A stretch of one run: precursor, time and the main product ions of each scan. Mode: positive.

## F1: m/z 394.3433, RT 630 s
Mz 394.3420 Int 1.00
Mz 134.0822 Int 0.39
Mz 135.0845 Int 0.11
Mz 195.0535 Int 0.10
Mz 323.2586 Int 0.10
Mz 150.0514 Int 0.07
Mz 109.0644 Int 0.07
Mz 292.2148 Int 0.07
Mz 134.9875 Int 0.07
Mz 173.9765 Int 0.06
Mz 264.1075 Int 0.06
Mz 260.1262 Int 0.06
Mz 148.0949 Int 0.06
Mz 204.1419 Int 0.06
Mz 89.9132 Int 0.06
Mz 148.0707 Int 0.06
Mz 190.0083 Int 0.06
Mz 53.9439 Int 0.06
Mz 100.0042 Int 0.06
Mz 107.0493 Int 0.06
Mz 119.0330 Int 0.05
Mz 138.8890 Int 0.05
Mz 254.1269 Int 0.05
Mz 250.1620 Int 0.05
Mz 322.2467 Int 0.05
Mz 82.0086 Int 0.05
Mz 181.9189 Int 0.05
Mz 304.0912 Int 0.05

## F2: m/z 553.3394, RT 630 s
Mz 497.2731 Int 1.00
Mz 550.6241 Int 0.81
Mz 498.2855 Int 0.61
Mz 551.6282 Int 0.49
Mz 441.2159 Int 0.26
Mz 140.0724 Int 0.20
Mz 299.3157 Int 0.17
Mz 300.1348 Int 0.17
Mz 282.3120 Int 0.17
Mz 202.9619 Int 0.15
Mz 379.2319 Int 0.15
Mz 551.4388 Int 0.14
Mz 226.9465 Int 0.13
Mz 189.0367 Int 0.13
Mz 454.2235 Int 0.13
Mz 109.0810 Int 0.13
Mz 282.2704 Int 0.12
Mz 309.1176 Int 0.12
Mz 418.6521 Int 0.12
Mz 446.0078 Int 0.12
Mz 212.0366 Int 0.12
Mz 90.9589 Int 0.12
Mz 298.2985 Int 0.12
Mz 385.1809 Int 0.12
Mz 269.1194 Int 0.11
Mz 291.9769 Int 0.11
Mz 534.5729 Int 0.11
Mz 184.8762 Int 0.11

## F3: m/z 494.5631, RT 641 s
Mz 494.5619 Int 1.00
Mz 464.5203 Int 0.12
Mz 260.9410 Int 0.11
Mz 103.9898 Int 0.10
Mz 213.9746 Int 0.10
Mz 205.9066 Int 0.10
Mz 111.1066 Int 0.09
Mz 324.3687 Int 0.09
Mz 69.0527 Int 0.08
Mz 222.0820 Int 0.08
Mz 351.1920 Int 0.08
Mz 373.1511 Int 0.08
Mz 99.0975 Int 0.08
Mz 264.9965 Int 0.08
Mz 85.0816 Int 0.07
Mz 148.1093 Int 0.07
Mz 329.0327 Int 0.07
Mz 429.8708 Int 0.07
Mz 240.2596 Int 0.07
Mz 310.8183 Int 0.07
Mz 253.9207 Int 0.07
Mz 146.9990 Int 0.07
Mz 492.5496 Int 0.07
Mz 242.2761 Int 0.06
Mz 226.9493 Int 0.06
Mz 242.8365 Int 0.06
Mz 452.4842 Int 0.06
Mz 229.2312 Int 0.06

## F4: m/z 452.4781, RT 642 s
Mz 452.4782 Int 1.00
Mz 228.2215 Int 0.52
Mz 270.3106 Int 0.14
Mz 216.1610 Int 0.10
Mz 216.9136 Int 0.09
Mz 229.2219 Int 0.08
Mz 165.1491 Int 0.08
Mz 149.0058 Int 0.08
Mz 228.2538 Int 0.08
Mz 90.9595 Int 0.07
Mz 138.0816 Int 0.07
Mz 148.9208 Int 0.07
Mz 199.1224 Int 0.07
Mz 259.0399 Int 0.07
Mz 114.0790 Int 0.07
Mz 122.0011 Int 0.07
Mz 326.3306 Int 0.06
Mz 102.0703 Int 0.06
Mz 284.2929 Int 0.06
Mz 184.8774 Int 0.06
Mz 298.3031 Int 0.06
Mz 162.0291 Int 0.06
Mz 261.9919 Int 0.06
Mz 271.1807 Int 0.06
Mz 377.3792 Int 0.05
Mz 134.0027 Int 0.05
Mz 449.8525 Int 0.05
Mz 450.2615 Int 0.05

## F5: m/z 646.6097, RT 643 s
Mz 264.2620 Int 1.00
Mz 282.2722 Int 0.44
Mz 262.2428 Int 0.25
Mz 284.2736 Int 0.21
Mz 264.3139 Int 0.18
Mz 104.9734 Int 0.15
Mz 280.2685 Int 0.15
Mz 256.9643 Int 0.13
Mz 436.1997 Int 0.13
Mz 168.0385 Int 0.12
Mz 250.2377 Int 0.12
Mz 122.1549 Int 0.12
Mz 273.1255 Int 0.12
Mz 252.2190 Int 0.11
Mz 252.2632 Int 0.11
Mz 484.9987 Int 0.11
Mz 233.0088 Int 0.11
Mz 348.0026 Int 0.11
Mz 148.9184 Int 0.11
Mz 129.0392 Int 0.11
Mz 371.1719 Int 0.11
Mz 216.9157 Int 0.11
Mz 97.0634 Int 0.10
Mz 177.1054 Int 0.10
Mz 263.2496 Int 0.10
Mz 266.2676 Int 0.10
Mz 262.2011 Int 0.10
Mz 643.5225 Int 0.10

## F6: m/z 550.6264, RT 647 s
Mz 550.6251 Int 1.00
Mz 298.3391 Int 0.30
Mz 162.9820 Int 0.22
Mz 90.9625 Int 0.17
Mz 341.0984 Int 0.17
Mz 268.9460 Int 0.15
Mz 89.0385 Int 0.15
Mz 134.9946 Int 0.14
Mz 103.9917 Int 0.14
Mz 226.2458 Int 0.14
Mz 209.0678 Int 0.14
Mz 270.9548 Int 0.14
Mz 296.3235 Int 0.14
Mz 191.0067 Int 0.13
Mz 514.9727 Int 0.13
Mz 184.8909 Int 0.13
Mz 242.8398 Int 0.13
Mz 312.7732 Int 0.13
Mz 397.0065 Int 0.13
Mz 354.1895 Int 0.13
Mz 132.9736 Int 0.12
Mz 150.9902 Int 0.12
Mz 152.0890 Int 0.12
Mz 254.2436 Int 0.12
Mz 265.0933 Int 0.12
Mz 514.8193 Int 0.12
Mz 225.9947 Int 0.12
Mz 282.3046 Int 0.12

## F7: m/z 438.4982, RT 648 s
Mz 438.4989 Int 1.00
Mz 184.9772 Int 0.17
Mz 214.2457 Int 0.16
Mz 87.9535 Int 0.16
Mz 363.7975 Int 0.15
Mz 371.1464 Int 0.15
Mz 372.1526 Int 0.15
Mz 189.0143 Int 0.15
Mz 98.9647 Int 0.14
Mz 180.1102 Int 0.14
Mz 95.0290 Int 0.14
Mz 133.0744 Int 0.13
Mz 187.2255 Int 0.13
Mz 191.0697 Int 0.13
Mz 296.0871 Int 0.13
Mz 226.9339 Int 0.12
Mz 151.9982 Int 0.12
Mz 228.1004 Int 0.12
Mz 270.3046 Int 0.12
Mz 164.9063 Int 0.12
Mz 400.2528 Int 0.12
Mz 134.9871 Int 0.12
Mz 233.2180 Int 0.12
Mz 261.0593 Int 0.11
Mz 94.0507 Int 0.11
Mz 176.0541 Int 0.11
Mz 215.1535 Int 0.11
Mz 215.2468 Int 0.11

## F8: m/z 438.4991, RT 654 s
Mz 438.5000 Int 1.00
Mz 186.2087 Int 0.10
Mz 197.0990 Int 0.06
Mz 368.0528 Int 0.05
Mz 80.9297 Int 0.05
Mz 222.8525 Int 0.05
Mz 134.9894 Int 0.05
Mz 119.0717 Int 0.05
Mz 113.1125 Int 0.04
Mz 147.0029 Int 0.04
Mz 205.1310 Int 0.04
Mz 363.0851 Int 0.04
Mz 184.9691 Int 0.04
Mz 98.9662 Int 0.04
Mz 270.3004 Int 0.04
Mz 426.4066 Int 0.04
Mz 214.2563 Int 0.04
Mz 352.2538 Int 0.04
Mz 103.9937 Int 0.04
Mz 125.0147 Int 0.04
Mz 433.3971 Int 0.04
Mz 371.1638 Int 0.04
Mz 208.2406 Int 0.04
Mz 212.0302 Int 0.04
Mz 244.0208 Int 0.03
Mz 273.0364 Int 0.03
Mz 313.1774 Int 0.03
Mz 291.7146 Int 0.03

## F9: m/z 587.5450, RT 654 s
Mz 587.5464 Int 1.00
Mz 226.9429 Int 0.10
Mz 343.9532 Int 0.09
Mz 80.9243 Int 0.09
Mz 284.2892 Int 0.08
Mz 560.6435 Int 0.08
Mz 107.9499 Int 0.08
Mz 584.4973 Int 0.08
Mz 163.9452 Int 0.07
Mz 465.2145 Int 0.07
Mz 475.1805 Int 0.07
Mz 158.9551 Int 0.07
Mz 308.0586 Int 0.07
Mz 146.9957 Int 0.07
Mz 216.9184 Int 0.07
Mz 142.1242 Int 0.07
Mz 176.0564 Int 0.07
Mz 238.9452 Int 0.07
Mz 87.9610 Int 0.07
Mz 200.0152 Int 0.06
Mz 563.4476 Int 0.06
Mz 451.2444 Int 0.06
Mz 280.9871 Int 0.06
Mz 190.0269 Int 0.06
Mz 190.9049 Int 0.06
Mz 82.9310 Int 0.06
Mz 402.8541 Int 0.06
Mz 137.1229 Int 0.06

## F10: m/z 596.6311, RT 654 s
Mz 264.2583 Int 1.00
Mz 492.5467 Int 0.76
Mz 282.2730 Int 0.42
Mz 282.3063 Int 0.38
Mz 493.5441 Int 0.27
Mz 265.2638 Int 0.24
Mz 216.9145 Int 0.22
Mz 166.0879 Int 0.22
Mz 268.2974 Int 0.20
Mz 284.3093 Int 0.17
Mz 351.3403 Int 0.16
Mz 596.6331 Int 0.16
Mz 162.9870 Int 0.16
Mz 158.9505 Int 0.15
Mz 252.2553 Int 0.14
Mz 266.8405 Int 0.14
Mz 175.0239 Int 0.14
Mz 259.9875 Int 0.14
Mz 338.3783 Int 0.14
Mz 254.2704 Int 0.14
Mz 296.3253 Int 0.14
Mz 366.1941 Int 0.14
Mz 381.4018 Int 0.14
Mz 283.2711 Int 0.13
Mz 200.9423 Int 0.13
Mz 283.3154 Int 0.13
Mz 311.3086 Int 0.13
Mz 282.2281 Int 0.13

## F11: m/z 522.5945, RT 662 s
Mz 522.5894 Int 1.00
Mz 270.3055 Int 0.16
Mz 355.3466 Int 0.15
Mz 216.9116 Int 0.14
Mz 194.0577 Int 0.13
Mz 180.9732 Int 0.13
Mz 249.2631 Int 0.12
Mz 226.9455 Int 0.12
Mz 306.2720 Int 0.12
Mz 266.2761 Int 0.11
Mz 271.1144 Int 0.11
Mz 179.1671 Int 0.11
Mz 418.2975 Int 0.11
Mz 218.9142 Int 0.11
Mz 381.3170 Int 0.11
Mz 244.8354 Int 0.11
Mz 446.1329 Int 0.10
Mz 176.0540 Int 0.10
Mz 394.1598 Int 0.10
Mz 147.0079 Int 0.10
Mz 158.9514 Int 0.10
Mz 175.0083 Int 0.10
Mz 255.0526 Int 0.10
Mz 212.0825 Int 0.09
Mz 185.1884 Int 0.09
Mz 189.0746 Int 0.09
Mz 257.0631 Int 0.09
Mz 295.1475 Int 0.09

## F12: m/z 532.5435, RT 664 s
Mz 532.5453 Int 1.00
Mz 465.2233 Int 0.32
Mz 284.2912 Int 0.31
Mz 103.9086 Int 0.30
Mz 107.0696 Int 0.30
Mz 412.3783 Int 0.28
Mz 275.0770 Int 0.28
Mz 282.2584 Int 0.26
Mz 317.8811 Int 0.26
Mz 444.3667 Int 0.25
Mz 196.8480 Int 0.25
Mz 109.0725 Int 0.24
Mz 177.0550 Int 0.24
Mz 190.0081 Int 0.24
Mz 206.8945 Int 0.24
Mz 454.3114 Int 0.24
Mz 469.3917 Int 0.24
Mz 328.0629 Int 0.24
Mz 529.5414 Int 0.23
Mz 151.1343 Int 0.23
Mz 208.8838 Int 0.23
Mz 158.9515 Int 0.22
Mz 237.0438 Int 0.22
Mz 240.7341 Int 0.22
Mz 419.3306 Int 0.22
Mz 176.0460 Int 0.21
Mz 411.1237 Int 0.21
Mz 489.2763 Int 0.21

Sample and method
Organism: Homo sapiens
Acquired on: maXis
This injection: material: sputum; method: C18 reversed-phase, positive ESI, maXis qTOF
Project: Cross Sectional CF Sputum Samples
Tags: cystic fibrosis, sputum
